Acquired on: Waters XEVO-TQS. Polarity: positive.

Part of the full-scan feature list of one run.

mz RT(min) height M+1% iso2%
507.633 1.17 6.0e7 - -
508.209 1.17 5.9e7 - -
508.721 1.17 1.1e7 - -
508.785 1.17 1.0e7 - -
509.170 1.17 9.8e6 - -
509.234 1.17 9.1e6 - -
529.594 1.17 8.1e6 - -
529.466 1.17 5.8e6 - -
122.030 1.17 5.7e6 - -
507.889 1.19 6.6e7 - -
507.953 1.19 6.6e7 - -
508.017 1.19 6.5e7 - -
508.081 1.19 6.2e7 - -
507.825 1.19 6.1e7 - -
508.145 1.19 6.1e7 - -
507.569 1.19 5.0e7 - -
508.273 1.19 4.9e7 - -
507.505 1.19 4.3e7 - -
508.337 1.19 4.0e7 - -
508.401 1.19 3.3e7 - -
508.465 1.19 2.7e7 - -
508.529 1.19 2.0e7 - -
508.593 1.19 1.8e7 - -
508.914 1.19 1.2e7 - -
529.978 1.19 1.1e7 - -
508.849 1.19 1.0e7 - -
529.722 1.19 9.4e6 - -
529.530 1.19 8.6e6 - -
509.042 1.19 8.4e6 - -
509.106 1.19 8.0e6 - -
507.697 1.20 5.9e7 - -
507.761 1.20 5.8e7 - -
507.441 1.20 2.9e7 - -
508.657 1.20 1.2e7 - -
529.658 1.20 1.1e7 - -
507.377 1.20 9.8e6 - -
508.978 1.20 9.1e6 - -
427.920 1.22 8.2e6 - -
428.112 1.24 8.1e6 - -
427.984 1.24 8.1e6 - -
427.856 1.24 8.0e6 - -
428.240 1.24 7.9e6 - -
427.792 1.24 7.1e6 - -
427.664 1.24 6.9e6 - -
427.536 1.24 6.5e6 - -
428.304 1.24 6.4e6 - -
428.048 1.25 8.8e6 - -
427.728 1.25 7.7e6 - -
428.176 1.25 7.7e6 - -
427.600 1.25 7.3e6 - -
509.298 1.25 6.7e6 - -
148.607 1.25 5.7e6 - -
530.170 1.27 9.5e6 - -
529.914 1.30 1.1e7 - -
529.850 1.30 1.0e7 - -
530.042 1.30 1.0e7 - -
529.786 1.30 1.0e7 - -
530.298 1.30 6.9e6 - -
551.746 1.30 5.7e6 - -
530.106 1.32 9.0e6 - -
530.234 1.32 7.0e6 - -
551.810 1.32 6.1e6 - -
263.042 1.32 5.8e6 - -
143.292 4.68 6.2e6 - -
142.715 4.73 6.8e6 - -
217.128 4.76 6.1e6 - -
216.872 4.80 5.8e6 - -
143.100 4.91 7.6e6 - -
142.908 4.93 6.9e6 - -
142.780 4.93 6.5e6 - -
143.356 4.95 6.3e6 - -
143.164 4.98 6.7e6 - -
143.228 5.00 5.9e6 - -
142.972 5.01 6.8e6 - -
143.036 5.10 7.0e6 - -
142.844 5.11 6.9e6 - -
239.477 5.13 7.4e6 - -
261.120 5.15 7.2e6 - -
260.992 5.15 7.1e6 - -
238.964 5.16 1.1e7 - -
261.313 5.16 6.5e6 - -
239.157 5.20 1.2e7 - -
239.093 5.20 1.0e7 - -
239.349 5.20 9.4e6 - -
238.708 5.20 7.7e6 - -
238.644 5.20 7.3e6 - -
260.928 5.20 6.3e6 - -
239.221 5.21 1.2e7 - -
111.335 5.21 1.2e7 - -
238.900 5.21 1.1e7 - -
239.028 5.21 1.1e7 - -
239.285 5.21 1.1e7 - -
238.836 5.21 1.1e7 - -
238.772 5.21 1.1e7 - -
239.413 5.21 7.8e6 - -
261.185 5.21 7.6e6 - -
111.399 5.23 9.5e6 - -
261.377 5.23 6.2e6 - -
260.864 5.23 5.9e6 - -
184.213 5.25 1.4e7 - -
